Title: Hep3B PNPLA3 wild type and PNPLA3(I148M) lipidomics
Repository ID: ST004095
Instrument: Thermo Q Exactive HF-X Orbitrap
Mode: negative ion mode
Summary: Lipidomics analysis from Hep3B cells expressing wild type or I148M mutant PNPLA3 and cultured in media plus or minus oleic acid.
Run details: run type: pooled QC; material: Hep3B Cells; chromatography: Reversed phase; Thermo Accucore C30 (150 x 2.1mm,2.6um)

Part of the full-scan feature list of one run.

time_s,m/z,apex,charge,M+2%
631,228.9054,8.1e4,-,-
631,773.4509,3.4e5,-,-
631,909.5074,3.1e5,1,-
631,271.0160,1.1e5,-,-
631,839.6146,1.0e5,-,-
631,977.4939,8.6e4,-,-
632,849.5667,3.0e5,-,-
632,1548.0741,2.6e5,1,63
632,767.3026,2.1e5,-,-
632,779.8419,2.0e5,-,-
632,577.4471,1.5e5,-,-
632,702.5872,1.4e5,-,-
632,743.5942,1.4e5,-,-
632,768.2937,1.2e5,-,-
632,481.4625,1.1e5,-,-
632,294.1794,7.9e4,-,-
632,700.6210,6.8e4,-,-
632,720.4958,6.3e4,-,-
633,397.3685,1.5e5,-,-
633,773.1229,1.5e5,-,-
633,221.1543,8.9e4,-,-
633,236.1051,8.6e4,-,-
633,878.5775,7.1e4,-,-
634,1545.0866,1.0e5,-,-
634,495.4776,7.5e4,-,-
635,1503.1102,1.3e5,-,-
635,728.5242,8.2e4,-,-
636,748.9374,1.5e5,-,-
637,747.9433,3.3e5,1,-
637,748.4898,2.7e5,-,-
637,214.4630,2.7e5,-,-
637,688.4950,1.3e5,-,-
637,1511.0899,1.2e5,-,-
637,1587.1091,1.1e5,-,-
638,1518.1208,2.7e5,1,85
638,742.6356,2.0e5,1,-
638,737.5379,2.0e5,1,-
638,831.5280,1.5e5,-,-
638,833.6030,9.5e4,-,-
639,748.1810,1.6e5,-,-
639,862.5487,1.4e5,-,-
639,580.4678,1.1e5,-,-
639,1512.0964,8.2e4,-,-
640,951.5270,1.4e5,-,-
640,747.9236,1.2e5,-,-
641,534.4890,2.9e5,1,-
641,945.5109,1.3e5,-,-
641,597.4852,1.1e5,-,-
641,236.1050,7.4e4,-,-
641,233.9302,5.7e4,-,-
642,570.4658,1.5e5,-,-
642,835.5328,1.1e5,-,-
642,806.4964,8.4e4,-,-
642,313.0784,5.7e4,-,-
642,509.4933,4.7e4,-,-
643,1553.1271,2.8e5,1,63
643,1025.2532,2.8e5,-,-
643,820.5709,1.6e5,1,-
643,214.1345,1.5e5,-,-
643,280.9828,6.4e4,-,-
644,481.3324,2.2e5,1,-
644,223.0281,1.0e5,-,-
644,986.5356,9.7e4,-,-
644,239.0595,6.9e4,-,-
645,1029.2492,7.4e4,-,-
645,850.1030,6.1e4,-,-
646,815.6493,3.1e5,1,-
646,797.5172,1.5e5,-,-
646,1656.1181,1.5e5,1,-
646,844.5956,1.2e5,-,-
646,212.6403,6.3e4,-,-
647,849.5654,1.7e5,-,-
647,686.4787,1.7e5,-,-
647,977.7663,1.6e5,1,-
647,823.5478,1.4e5,-,-
647,467.4467,1.4e5,-,-
647,763.6029,1.2e5,-,-
647,242.1759,1.2e5,-,-
647,440.4189,5.8e4,-,-
648,722.6171,2.3e5,-,-
648,1453.0966,2.0e5,1,44
648,481.4626,1.0e5,-,-
648,560.2282,3.6e5,-,-
648,562.2291,3.5e5,-,-
648,796.5150,3.5e5,-,-
648,1556.0869,3.3e5,1,41
648,797.5336,3.2e5,-,-
648,781.6317,3.1e5,-,-
648,475.3600,3.0e5,1,-
648,719.5868,2.6e5,1,38
648,806.5363,2.4e5,1,-
648,479.3513,2.2e5,1,-
648,659.4662,2.2e5,-,-
648,511.3262,1.9e5,-,-
648,795.5183,1.7e5,-,-
648,433.3297,1.6e5,-,-
648,425.4000,1.4e5,-,-
648,553.3373,1.4e5,-,-
648,411.3844,1.3e5,-,-
648,329.2333,1.2e5,-,-
648,821.5311,1.1e5,-,-
648,730.6573,9.5e4,-,-
648,730.5810,7.6e4,-,-
648,847.5375,7.4e4,-,-
649,473.3444,3.1e5,-,-
649,531.3501,2.8e5,1,-
649,311.1687,2.8e5,-,-
649,455.4106,2.7e5,-,-
649,325.1842,1.8e5,-,-
649,485.2730,1.7e5,-,-
649,723.6218,1.7e5,-,-
649,483.4420,1.4e5,-,-
649,501.2679,1.3e5,-,-
649,297.1529,1.3e5,-,-
649,914.5770,1.3e5,-,-
649,264.9343,1.2e5,-,-
649,315.2540,1.2e5,-,-
649,517.2628,1.2e5,-,-
649,504.3543,1.0e5,-,-
649,265.1479,9.9e4,-,-
649,756.5559,9.8e4,-,-
649,313.2383,9.6e4,-,-
649,1488.1667,9.3e4,1,-
649,545.3463,8.5e4,-,-
649,441.3950,7.9e4,-,-
649,204.0409,7.7e4,-,-
649,411.3482,7.1e4,-,-
650,453.4314,1.7e5,-,-
650,685.4815,1.7e5,-,-
650,944.5625,1.2e5,-,-
650,339.1998,1.2e5,-,-
650,206.9722,1.0e5,-,-
650,495.4781,6.6e4,-,-
651,1456.0578,3.5e5,1,55
651,1026.2535,2.9e5,1,50
651,735.5822,1.8e5,1,-
651,756.4110,1.6e5,-,-
651,798.5353,1.5e5,-,-
651,864.5562,1.4e5,-,-
651,831.6473,1.3e5,1,-
651,297.1624,1.2e5,-,-
651,469.4261,9.0e4,-,-
652,734.5362,3.0e5,-,-
652,1462.0708,2.5e5,1,-
652,822.5306,2.0e5,-,-
652,830.5997,1.8e5,-,-
652,1447.1233,1.7e5,1,58
652,1582.1044,1.6e5,1,52
652,709.4818,1.4e5,-,-
652,699.6161,1.2e5,-,-
652,1568.0665,1.0e5,1,-
652,1500.1454,9.3e4,-,-
653,648.4827,2.9e5,-,-
653,898.4841,2.3e5,1,-
653,750.6087,2.2e5,-,-
653,750.5937,1.6e5,-,-
653,1465.0748,1.6e5,1,-
653,1594.0846,1.5e5,-,-
655,762.1170,1.9e5,1,-
655,692.5145,9.8e4,-,-
655,1526.0223,3.6e5,1,46
655,892.4665,1.9e5,-,-
655,768.6794,1.7e5,-,-
656,762.8807,1.6e5,-,-
656,249.9778,1.6e5,-,-
657,713.5603,1.9e5,-,-
658,1479.1104,2.0e5,-,-
659,912.5668,2.8e5,-,-
659,782.1107,2.3e5,-,-
659,890.5249,1.9e5,-,-
660,776.4370,3.0e5,-,-
660,795.0150,2.4e5,-,-
660,771.2700,2.1e5,-,-
660,788.9182,1.7e5,-,-
661,788.1107,2.3e5,3,-
661,789.6120,2.2e5,-,-
661,777.9338,1.4e5,-,-
661,796.0302,1.4e5,-,-
661,847.5402,1.1e5,-,-
662,906.5029,3.2e5,1,-
662,912.5204,1.8e5,-,-
663,776.6528,3.4e5,-,-
663,214.1345,1.4e5,-,-
663,1642.0976,1.4e5,-,-
664,776.9281,3.5e5,-,-
665,840.5740,2.2e5,-,-
665,783.9042,2.1e5,-,-
665,722.5362,1.3e5,-,-
666,768.5465,1.8e5,-,-
666,809.2271,1.8e5,-,-
667,761.5329,2.6e5,-,-
667,819.6808,2.4e5,-,-
667,726.5095,1.8e5,-,-
667,928.6070,1.7e5,-,-
667,820.6723,1.4e5,-,-
667,932.5167,1.3e5,-,-
668,1537.1149,2.1e5,-,-
668,302.8293,1.7e5,-,-
668,206.6402,1.6e5,-,-
669,206.6452,1.6e5,-,-
669,802.9720,1.3e5,-,-
669,756.4791,2.0e5,-,-
669,777.1405,1.9e5,-,-
669,761.5796,1.2e5,-,-
671,1634.1370,2.6e5,1,70
671,1587.1301,2.3e5,-,-
672,935.5972,2.0e5,-,-
673,1446.0540,3.6e5,-,-
673,1611.1391,3.5e5,-,-
673,873.5505,2.6e5,-,-
673,1448.0593,1.9e5,-,-
673,467.4467,1.2e5,-,-
674,1566.0742,3.1e5,1,-
674,735.5016,2.7e5,-,-
674,1592.0870,2.5e5,1,105
674,425.4000,1.5e5,-,-
675,929.5388,2.2e5,-,-
676,921.5667,2.1e5,-,-
676,248.9603,2.7e5,-,-
676,856.5120,2.5e5,-,-
676,1612.1422,1.5e5,-,-
676,739.8782,1.3e5,-,-
677,1454.0205,2.8e5,-,-
677,1575.0438,2.4e5,-,-
677,1601.0620,1.9e5,-,-
677,522.4894,1.7e5,-,-
678,1447.0568,2.7e5,-,-
678,689.5607,2.4e5,-,-
678,473.2827,2.4e5,-,-
678,715.5490,1.7e5,-,-
679,738.8743,3.4e5,-,-
679,868.4666,2.6e5,-,-
679,880.5987,2.4e5,-,-
679,744.3894,2.3e5,-,-
680,732.6972,2.3e5,-,-
680,303.2326,1.5e5,-,-
681,1572.1006,1.9e5,1,-
681,200.6403,1.7e5,-,-
681,872.5555,1.4e5,-,-
682,744.5459,2.8e5,-,-
682,325.1840,2.4e5,-,-
682,795.9765,1.7e5,-,-
683,899.5648,2.9e5,-,-
683,806.5728,2.8e5,-,-
683,1619.1050,2.1e5,-,-
683,1602.0689,2.1e5,-,-
683,302.8326,1.7e5,-,-
683,758.4040,3.3e5,-,-
683,311.1687,2.6e5,-,-
683,1526.0389,2.2e5,1,-
683,701.5848,1.6e5,-,-
684,221.3873,3.3e5,-,-
684,221.3936,2.8e5,-,-
684,221.6383,2.3e5,-,-
684,221.6438,2.2e5,-,-
684,765.1284,1.8e5,-,-
685,770.7185,3.6e5,-,-
685,894.4826,3.1e5,-,-
685,766.5723,2.3e5,-,-
685,1669.1252,2.3e5,1,-
685,878.9119,2.2e5,-,-
685,759.3942,2.2e5,-,-
685,771.7358,1.8e5,-,-
686,232.9313,2.1e5,-,-
686,878.5109,2.0e5,-,-
686,222.8777,1.9e5,-,-
687,1513.0470,3.0e5,-,-
687,299.9189,2.4e5,-,-
688,1553.0510,2.0e5,-,-
688,802.1300,1.5e5,-,-
689,815.5065,2.1e5,-,-
689,1505.0728,1.9e5,-,-
689,747.6019,1.7e5,-,-
689,1556.0677,1.5e5,-,-
689,1586.1374,2.3e5,1,68
689,1544.0883,1.8e5,-,-
690,769.5611,2.3e5,-,-
690,1535.1092,1.2e5,-,-
691,1472.0683,2.5e5,1,-
691,858.5273,2.5e5,-,-
691,832.5858,1.7e5,-,-
692,1612.1494,1.2e5,-,-
692,898.5704,1.1e5,-,-
692,1531.0881,7.6e4,1,-
692,714.1464,7.1e4,-,-
693,850.4836,1.4e5,-,-
693,828.6671,1.4e5,-,-
693,302.8295,8.3e4,-,-
694,814.5597,3.1e5,1,-
694,775.5977,8.1e4,-,-
695,1499.0868,2.3e5,1,-
695,1456.0348,1.2e5,-,-
695,860.5854,1.1e5,-,-
695,877.5783,9.5e4,-,-
696,854.5141,1.2e5,-,-
696,844.4667,1.1e5,-,-
696,715.6118,9.2e4,-,-
696,894.5472,8.4e4,-,-
696,594.5106,7.5e4,-,-
696,1566.0716,6.4e4,-,-
696,673.4814,6.4e4,-,-
696,294.1793,6.3e4,-,-
696,820.5515,6.0e4,-,-
697,841.5227,1.8e5,-,-
697,879.5182,1.2e5,-,-
697,226.9783,7.9e4,-,-
697,702.5887,6.5e4,-,-
697,527.4673,5.9e4,-,-
697,482.3354,5.5e4,-,-
698,473.2826,2.2e5,-,-
698,1594.1007,1.6e5,1,49
698,746.4310,1.2e5,-,-
698,734.6885,1.1e5,-,-
698,900.4989,1.0e5,-,-
698,740.9088,9.1e4,-,-
698,202.6326,6.0e4,-,-
698,233.9304,5.1e4,-,-
698,202.6372,4.7e4,-,-
698,1552.0574,2.7e5,1,53
698,1482.0527,1.8e5,1,72
698,1568.0870,1.5e5,1,-
698,740.8908,1.2e5,-,-
698,742.6320,1.1e5,-,-
698,1592.0844,8.1e4,-,-
698,812.5823,7.1e4,-,-
698,344.9790,6.3e4,-,-
699,876.4990,1.8e5,1,-
699,740.1579,1.4e5,-,-
699,795.6350,1.0e5,-,-
699,824.4859,1.0e5,-,-
699,221.1545,7.4e4,-,-
699,895.4896,7.3e4,-,-
699,407.1690,6.5e4,-,-
699,220.8771,6.3e4,-,-
700,878.5150,1.8e5,-,-
700,870.4808,1.7e5,1,-
700,511.4734,5.1e4,-,-
701,777.6322,2.4e5,-,-
701,890.5909,9.4e4,-,-
701,297.1530,9.1e4,-,-
701,719.5860,8.9e4,-,-
701,455.4106,8.1e4,-,-
701,814.5014,7.9e4,-,-
701,901.5038,7.5e4,-,-
701,861.5908,7.0e4,-,-
702,864.5766,3.3e5,-,-
702,800.5454,1.5e5,-,-
702,1578.0704,8.6e4,-,-
703,1494.1293,1.1e5,-,-
703,236.1052,8.3e4,-,-
703,904.5338,6.7e4,-,-
703,412.3880,4.7e4,-,-
703,468.4503,4.7e4,-,-
704,734.5350,1.5e5,-,-
704,736.5827,9.7e4,-,-
704,831.6486,6.9e4,-,-
704,242.1760,5.1e4,-,-
705,1493.1281,8.2e4,-,-
706,1563.1313,1.2e5,-,-
706,787.5732,1.1e5,-,-
706,1517.1435,9.6e4,1,-
706,928.5671,8.4e4,-,-
707,1550.2112,2.3e5,1,49
707,1543.1659,2.0e5,-,-
707,933.5794,1.6e5,1,-
707,1555.1647,1.4e5,1,-
707,795.5902,1.2e5,-,-
707,1589.1470,9.9e4,-,-
707,1529.1477,9.3e4,1,-
707,758.5796,7.6e4,-,-
707,995.5507,7.2e4,-,-
707,798.1875,6.5e4,-,-
708,825.5489,3.1e5,-,-
708,791.0816,1.4e5,-,-
708,804.2078,1.2e5,-,-
708,904.6082,1.1e5,1,-
708,797.2027,8.8e4,-,-
708,1539.1308,7.4e4,-,-
708,285.2072,4.1e4,-,-
709,798.0058,9.4e4,1,-
709,676.4926,8.5e4,-,-
709,207.1490,5.1e4,-,-
710,1581.1806,2.4e5,1,47
710,731.5401,2.2e5,-,-
710,769.5583,2.0e5,-,-
710,927.5632,1.8e5,-,-
710,823.5503,1.0e5,-,-
710,1522.1033,6.6e4,-,-
710,790.1430,6.3e4,-,-
710,211.0971,4.6e4,-,-
711,1612.1497,1.2e5,1,-
711,920.5639,1.7e5,1,-
711,1544.1703,1.7e5,1,-
711,899.5667,1.6e5,-,-
711,964.5512,1.0e5,-,-
711,790.9701,7.4e4,-,-
711,207.1443,5.9e4,-,-
711,1598.1317,5.6e4,-,-
712,582.5103,3.0e5,1,-
712,1574.1305,1.9e5,1,-
